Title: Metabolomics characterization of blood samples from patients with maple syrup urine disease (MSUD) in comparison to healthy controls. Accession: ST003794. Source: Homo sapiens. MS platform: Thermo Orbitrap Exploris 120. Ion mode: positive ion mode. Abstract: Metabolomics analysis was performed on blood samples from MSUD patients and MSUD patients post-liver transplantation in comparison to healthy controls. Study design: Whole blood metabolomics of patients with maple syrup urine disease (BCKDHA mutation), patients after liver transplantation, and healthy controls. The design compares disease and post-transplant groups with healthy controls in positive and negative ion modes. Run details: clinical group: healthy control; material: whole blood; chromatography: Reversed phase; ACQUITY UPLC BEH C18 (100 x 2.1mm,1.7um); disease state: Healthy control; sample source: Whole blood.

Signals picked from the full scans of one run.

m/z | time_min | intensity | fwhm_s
69.033 | 0.59 | 3.7e5 | 4
222.097 | 0.59 | 2.9e5 | 7
114.055 | 0.59 | 1.9e5 | 5
231.134 | 0.59 | 1.8e5 | 2
456.067 | 0.59 | 1.2e5 | 2
168.066 | 0.59 | 1.2e5 | 4
187.058 | 0.59 | 4.3e5 | 2
708.256 | 0.59 | 2.2e5 | 4
716.259 | 0.59 | 2.0e5 | 2
205.118 | 0.59 | 1.9e5 | 8
366.139 | 0.59 | 1.8e5 | 6
337.161 | 0.59 | 1.7e5 | 2
345.106 | 0.59 | 1.5e5 | 3
870.309 | 0.59 | 1.5e5 | 4
157.061 | 0.59 | 1.1e5 | 4
686.006 | 0.59 | 1.1e5 | 8
129.055 | 0.60 | 6.3e5 | 4
219.098 | 0.60 | 4.4e5 | 3
518.296 | 0.60 | 3.4e5 | 2
99.044 | 0.60 | 3.0e5 | 6
165.076 | 0.60 | 2.0e5 | 3
192.123 | 0.60 | 1.6e5 | 1
178.071 | 0.60 | 1.5e5 | 2
272.106 | 0.60 | 6.1e5 | 2
182.102 | 0.60 | 3.6e5 | 4
297.083 | 0.60 | 2.3e5 | 15
383.965 | 0.60 | 2.1e5 | 9
370.171 | 0.60 | 1.9e5 | 2
348.014 | 0.60 | 1.5e5 | 5
499.214 | 0.60 | 1.5e5 | 3
225.061 | 0.60 | 1.4e5 | 3
168.990 | 0.60 | 1.2e5 | 16
282.279 | 0.60 | 1.2e5 | 8
660.082 | 0.60 | 1.1e5 | 2
638.100 | 0.61 | 1.3e6 | 5
350.015 | 0.61 | 1.1e6 | 11
73.275 | 0.61 | 9.7e5 | 7
361.165 | 0.61 | 7.2e5 | 2
247.092 | 0.61 | 5.7e5 | 7
344.014 | 0.61 | 5.1e5 | 8
515.220 | 0.61 | 4.2e5 | 2
405.009 | 0.61 | 3.6e5 | 8
930.191 | 0.61 | 3.4e5 | 4
238.092 | 0.61 | 3.3e5 | 3
134.027 | 0.61 | 3.3e5 | 3
100.076 | 0.61 | 3.1e5 | 17
214.119 | 0.61 | 2.9e5 | 3
302.019 | 0.61 | 2.8e5 | 8
642.107 | 0.61 | 2.4e5 | 3
585.189 | 0.61 | 2.3e5 | 3
73.274 | 0.61 | 2.2e5 | 7
623.136 | 0.61 | 2.2e5 | 2
261.181 | 0.61 | 2.1e5 | 2
231.093 | 0.61 | 1.4e5 | 3
220.082 | 0.61 | 1.3e5 | 3
375.224 | 0.61 | 1.2e5 | 2
73.028 | 0.61 | 1.2e5 | 11
360.011 | 0.61 | 1.1e5 | 4
629.153 | 0.61 | 1.1e5 | 4
217.082 | 0.61 | 1.3e6 | 3
246.091 | 0.61 | 1.2e6 | 7
186.106 | 0.61 | 7.8e5 | 3
384.150 | 0.61 | 5.8e5 | 4
229.130 | 0.61 | 3.4e5 | 2
641.109 | 0.61 | 2.5e5 | 4
276.119 | 0.61 | 2.2e5 | 2
522.187 | 0.61 | 2.1e5 | 2
676.241 | 0.61 | 1.9e5 | 3
674.077 | 0.61 | 1.7e5 | 5
607.171 | 0.61 | 1.3e5 | 5
268.052 | 0.61 | 1.3e5 | 3
357.008 | 0.62 | 1.4e6 | 4
188.115 | 0.62 | 5.9e5 | 3
132.066 | 0.62 | 2.8e5 | 4
575.098 | 0.62 | 2.6e5 | 2
247.140 | 0.62 | 2.4e5 | 3
315.068 | 0.62 | 2.0e5 | 12
651.098 | 0.62 | 1.8e5 | 2
546.203 | 0.62 | 1.6e5 | 4
459.184 | 0.62 | 1.6e5 | 2
224.113 | 0.62 | 1.5e5 | 4
342.015 | 0.62 | 1.4e5 | 6
691.012 | 0.62 | 1.4e5 | 5
584.100 | 0.62 | 1.3e5 | 2
268.094 | 0.62 | 1.2e5 | 5
73.526 | 0.62 | 1.1e5 | 4
133.905 | 0.62 | 1.1e5 | 5
249.108 | 0.62 | 1.0e6 | 8
390.988 | 0.62 | 9.8e5 | 4
232.092 | 0.62 | 6.4e5 | 3
647.103 | 0.62 | 4.9e5 | 3
797.267 | 0.62 | 4.8e5 | 4
190.119 | 0.62 | 1.9e5 | 2
177.087 | 0.62 | 1.8e5 | 9
544.169 | 0.62 | 1.7e5 | 4
396.981 | 0.62 | 1.1e5 | 4
392.985 | 0.62 | 8.1e5 | 4
331.045 | 0.62 | 5.1e5 | 9
347.018 | 0.62 | 2.7e5 | 5
238.038 | 0.62 | 2.2e5 | 4
145.099 | 0.63 | 3.1e5 | 4
356.015 | 0.63 | 2.9e5 | 3
167.055 | 0.63 | 1.5e5 | 4
274.092 | 0.63 | 1.3e6 | 4
179.630 | 0.63 | 7.6e5 | 2
293.064 | 0.63 | 2.6e5 | 3
294.112 | 0.63 | 2.3e5 | 2
798.271 | 0.63 | 1.6e5 | 3
323.996 | 0.63 | 1.5e5 | 15
462.194 | 0.63 | 1.3e5 | 5
244.111 | 0.64 | 7.0e5 | 3
522.203 | 0.64 | 6.1e5 | 5
274.103 | 0.64 | 5.2e5 | 3
231.601 | 0.64 | 3.4e5 | 4
73.065 | 0.64 | 2.0e5 | 13
543.132 | 0.64 | 1.7e5 | 4
505.177 | 0.64 | 1.5e5 | 3
603.154 | 0.64 | 1.5e5 | 4
119.016 | 0.64 | 5.9e5 | 2
277.068 | 0.64 | 3.9e5 | 4
276.083 | 0.64 | 3.5e5 | 4
367.991 | 0.64 | 2.8e5 | 13
293.075 | 0.64 | 2.7e5 | 5
487.166 | 0.64 | 2.4e5 | 4
292.103 | 0.64 | 1.8e5 | 4
136.043 | 0.64 | 1.8e5 | 2
527.159 | 0.65 | 2.9e5 | 4
337.062 | 0.65 | 1.9e5 | 2
69.070 | 0.65 | 1.8e5 | 5
202.155 | 0.65 | 1.5e5 | 4
608.089 | 0.65 | 1.1e5 | 5
229.088 | 0.65 | 8.5e5 | 2
254.607 | 0.65 | 1.5e5 | 3
170.081 | 0.65 | 1.2e5 | 14
431.073 | 0.66 | 7.4e5 | 3
263.088 | 0.66 | 4.4e5 | 5
369.352 | 0.66 | 2.7e5 | 32
308.065 | 0.66 | 2.4e5 | 3
457.169 | 0.66 | 2.1e5 | 3
141.066 | 0.66 | 1.9e5 | 4
224.063 | 0.66 | 1.5e5 | 19
189.123 | 0.66 | 1.5e5 | 3
450.183 | 0.66 | 1.2e5 | 2
121.065 | 0.66 | 3.3e5 | 15
198.087 | 0.66 | 1.8e5 | 4
257.248 | 0.66 | 1.7e5 | 18
91.058 | 0.66 | 1.7e5 | 10
293.139 | 0.66 | 1.7e5 | 2
230.086 | 0.66 | 1.3e5 | 3
293.066 | 0.66 | 1.1e5 | 2
175.108 | 0.66 | 1.1e6 | 4
131.082 | 0.66 | 2.8e5 | 4
306.130 | 0.66 | 1.4e5 | 3
201.016 | 0.67 | 6.6e5 | 3
293.115 | 0.67 | 4.6e5 | 7
171.076 | 0.67 | 2.1e5 | 3
300.101 | 0.67 | 1.1e5 | 4
74.096 | 0.67 | 6.3e5 | 5
473.120 | 0.67 | 4.9e5 | 3
344.066 | 0.67 | 1.4e5 | 2
190.144 | 0.67 | 1.4e5 | 2
146.027 | 0.67 | 1.1e5 | 3
217.130 | 0.68 | 1.4e5 | 3
131.118 | 0.68 | 1.2e5 | 4
292.115 | 0.68 | 1.2e5 | 4
720.128 | 0.68 | 6.3e5 | 4
450.019 | 0.68 | 4.4e5 | 4
189.087 | 0.68 | 4.3e5 | 5
177.051 | 0.68 | 3.7e5 | 3
263.124 | 0.68 | 2.9e5 | 4
134.045 | 0.68 | 2.9e5 | 4
157.011 | 0.68 | 2.8e5 | 3
465.993 | 0.68 | 2.7e5 | 4
103.039 | 0.68 | 2.4e5 | 7
379.541 | 0.68 | 2.0e5 | 2
773.039 | 0.68 | 1.9e5 | 2
185.630 | 0.68 | 1.8e5 | 2
206.102 | 0.69 | 9.8e5 | 3
236.096 | 0.69 | 4.5e5 | 12
283.263 | 0.69 | 1.9e5 | 14
855.067 | 0.69 | 1.7e5 | 3
164.038 | 0.69 | 1.5e5 | 4
256.263 | 0.69 | 1.1e5 | 15
448.291 | 0.69 | 3.2e5 | 6
526.954 | 0.69 | 3.1e5 | 8
246.108 | 0.69 | 2.2e5 | 3
148.097 | 0.69 | 1.2e5 | 6
234.145 | 0.69 | 1.1e5 | 2
179.630 | 0.70 | 6.8e5 | 2
188.092 | 0.70 | 1.1e5 | 3
549.972 | 0.70 | 2.7e5 | 3
293.131 | 0.70 | 1.4e5 | 4
218.981 | 0.70 | 1.3e5 | 3
119.086 | 0.71 | 5.4e5 | 15
130.159 | 0.71 | 3.2e5 | 38
85.065 | 0.71 | 1.6e5 | 12
320.109 | 0.71 | 1.2e5 | 3
278.117 | 0.71 | 2.9e5 | 3
577.967 | 0.71 | 2.4e5 | 3
128.071 | 0.71 | 2.1e5 | 9
